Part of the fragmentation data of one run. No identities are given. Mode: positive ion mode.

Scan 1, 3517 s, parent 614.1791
m/z	int
149.045	18
151.042	10
221.085	23
222.085	13
223.081	26
239.095	8
241.092	7
268.996	11
281.051	9
282.051	8
283.048	20
285.010	10
286.010	9
287.007	23
300.063	6
301.059	15
302.060	6
355.070	21
356.071	31
357.068	100
358.068	53
359.066	54
402.983	12
403.983	8
404.981	10
417.034	8
418.034	7
419.033	8

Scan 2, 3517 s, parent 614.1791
m/z	int
221.076	3
223.106	4
269.201	4
283.069	6
355.156	24
356.154	39
357.128	100
358.121	62
359.112	55
373.137	5
374.171	3
580.250	4
581.213	8
597.222	3

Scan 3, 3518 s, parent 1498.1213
m/z	int
362.418	3
389.297	3
392.322	18
393.443	7
485.526	4
605.657	100
606.652	46
612.683	4
727.460	5
735.782	6
746.650	46
747.658	43
752.616	39
753.712	47
769.668	4
811.671	4
948.676	3
987.505	3
997.301	14
998.105	3
1021.988	4
1352.948	6
1358.051	4

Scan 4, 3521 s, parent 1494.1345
m/z	int
605.655	66
606.635	100
607.587	43
746.551	33
747.648	66
748.730	26

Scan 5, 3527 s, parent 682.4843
m/z	int
283.339	11
297.283	12
311.348	22
344.282	4
502.673	3
504.778	6
547.498	5
554.798	4
584.632	5
587.149	4
592.882	5
609.671	4
626.584	3
638.523	3
647.369	5
664.623	25
665.756	100

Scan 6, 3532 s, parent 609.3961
m/z	int
149.045	6
221.085	24
239.096	8
266.999	5
281.051	15
285.010	7
299.062	8
355.070	100
400.987	8
415.037	10
440.208	8
441.209	7
495.259	7
496.269	47
497.272	93
552.334	10
553.336	63
609.397	10

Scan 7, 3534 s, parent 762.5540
m/z	int
184.018	100
185.001	11
607.442	6
663.496	42

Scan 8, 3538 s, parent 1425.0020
m/z	int
311.356	18
341.087	27
429.278	19
540.493	15
579.831	22
592.955	65
606.827	21
627.469	45
746.303	79
749.182	58
751.134	19
788.927	100
810.953	74
812.988	62
815.531	46
836.591	58
1190.971	60
1211.910	31
1236.984	42
1348.807	23
1351.163	32
1360.095	19
1363.303	50
1364.299	47
1365.480	17
1397.808	33
1400.542	66
1406.198	65

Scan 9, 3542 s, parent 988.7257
m/z	int
326.228	9
332.375	8
352.336	16
611.678	9
628.826	9
646.677	59
650.326	8
663.611	28
763.533	7
768.771	8
810.669	15
825.812	12
826.749	17
836.786	16
842.691	9
865.629	9
891.147	9
901.375	15
912.066	8
926.690	14
928.758	47
929.599	10
945.594	10
952.680	28
953.454	12
970.741	100
971.498	12
979.529	8

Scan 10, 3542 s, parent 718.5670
m/z	int
184.019	58
325.305	4
326.298	5
339.303	20
340.308	27
341.307	11
353.356	3
354.355	4
364.297	11
365.273	11
366.295	4
378.317	77
379.307	100
380.304	37
392.316	16
393.324	23
394.313	10
577.596	23
699.631	23
700.641	26

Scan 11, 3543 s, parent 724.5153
m/z	int
361.298	31
364.264	97
386.324	8
577.636	25
578.640	15
583.536	6
599.587	36
600.627	42
601.661	4
664.672	3
665.641	4
667.510	4
681.535	100
705.904	5
706.628	14

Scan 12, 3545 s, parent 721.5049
m/z	int
184.040	100
185.119	12
580.698	13
661.711	5
663.651	4
709.620	4

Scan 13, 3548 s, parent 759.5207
m/z	int
183.978	100
184.937	11
504.330	5
605.673	8
613.558	4
618.608	6
635.562	18
660.582	8
661.606	7
699.576	5
741.649	5

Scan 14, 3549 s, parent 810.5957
m/z	int
146.982	100
184.074	49
467.254	5
605.552	50
606.555	4
627.533	83
628.538	7
751.525	26
810.604	10

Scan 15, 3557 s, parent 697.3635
m/z	int
305.292	22
323.281	100
340.001	33
679.353	10
680.342	44

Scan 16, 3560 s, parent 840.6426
m/z	int
184.009	100
185.001	4
207.889	4
393.167	7
528.316	5
633.678	5
655.651	72
717.490	14
753.635	5
780.640	5
781.641	14

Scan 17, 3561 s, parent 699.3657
m/z	int
305.303	16
306.314	8
323.373	91
324.347	38
325.371	56
340.009	18
341.119	16
342.106	28
680.035	6
680.898	12
682.289	100

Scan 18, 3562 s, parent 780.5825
m/z	int
295.354	4
360.356	6
363.354	23
364.346	18
387.380	23
388.376	39
389.390	21
390.360	22
392.408	85
393.379	100
394.369	38
417.476	13
418.395	85
420.411	15
421.405	20
422.404	9
497.397	4
638.819	3
639.720	80
721.632	28
736.668	7
761.728	18
762.700	39

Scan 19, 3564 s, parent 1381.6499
m/z	int
507.506	9
599.582	8
619.785	11
722.467	9
735.798	12
774.685	13
811.557	15
814.788	100
815.855	35
854.880	8
976.691	8
1015.093	17
1015.815	8
1016.578	13
1017.858	12
1146.139	11
1179.040	18
1181.641	10
1198.126	12
1217.466	16
1225.085	18
1321.062	8
1322.475	20
1333.569	12
1345.253	9
1347.754	10
1363.206	23
1364.185	13

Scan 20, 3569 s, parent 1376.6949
m/z	int
369.442	20
401.351	20
698.626	18
737.747	35
762.736	26
767.167	19
772.574	26
786.903	40
796.753	21
850.785	57
886.935	21
1012.854	100
1029.873	23
1067.195	16
1130.101	22
1185.441	17
1198.540	24
1233.875	25
1283.233	32
1294.175	22
1297.533	47
1305.361	19
1315.342	19
1317.143	44
1323.483	35
1334.098	21
1358.653	73
1359.911	30

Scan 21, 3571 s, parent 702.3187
m/z	int
339.275	30
364.247	100
390.301	3
392.361	4
684.631	13

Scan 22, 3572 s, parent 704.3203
m/z	int
99.048	5
101.135	5
105.956	5
184.073	78
193.212	5
202.994	6
231.998	5
270.198	5
338.357	5
375.721	5
384.906	5
526.597	5
569.645	5
704.324	100

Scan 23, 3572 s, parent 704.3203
m/z	int
184.018	100
185.094	5
327.382	7
341.424	20
364.340	91
365.340	96
366.391	39
378.335	32
392.327	45
393.383	3
464.465	4
503.707	3
563.653	86
605.652	4
621.451	3
643.820	5
669.791	5
685.725	29
686.704	51
687.820	10

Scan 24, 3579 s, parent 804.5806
m/z	int
184.009	100
185.009	11
359.298	4
387.318	8
392.333	14
413.369	7
418.365	26
444.372	3
446.405	21
605.634	59
619.666	6
662.673	9
663.621	6
679.662	4
680.693	6
745.599	6
759.748	4
760.633	52
761.643	21
785.784	12
786.718	18

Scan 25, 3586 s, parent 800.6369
m/z	int
184.007	100
184.977	17
659.733	7
677.660	4
740.708	7
756.672	3
757.598	41

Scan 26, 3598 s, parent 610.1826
m/z	int
147.066	12
149.045	39
167.056	5
221.085	67
225.043	6
239.096	20
267.000	39
268.978	3
281.052	44
283.264	4
285.010	76
299.062	30
326.967	9
341.018	3
344.977	13
355.070	100
400.985	36
415.038	9
418.996	11
591.628	7

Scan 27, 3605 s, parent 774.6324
m/z	int
183.990	100
184.964	15
185.946	3
505.381	5
731.559	10
774.624	11

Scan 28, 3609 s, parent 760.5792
m/z	int
184.012	97
194.953	4
491.318	6
619.645	100
661.645	11
662.610	8

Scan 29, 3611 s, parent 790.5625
m/z	int
184.040	61
185.023	10
605.674	100
747.670	5

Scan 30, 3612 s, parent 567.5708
m/z	int
267.893	11
311.328	86
312.358	8
328.398	100
329.366	12
548.655	81
549.639	18

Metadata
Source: Homo sapiens
Acquired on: LTQ Orbitrap Velos
Preparation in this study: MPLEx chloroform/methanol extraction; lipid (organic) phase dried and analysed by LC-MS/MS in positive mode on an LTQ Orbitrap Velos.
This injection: material: Calu-3 2B4 cells; time: 12 hours; method: lipidomics, positive mode; treatment: MERS-CoV delta4b mutant infection
Project: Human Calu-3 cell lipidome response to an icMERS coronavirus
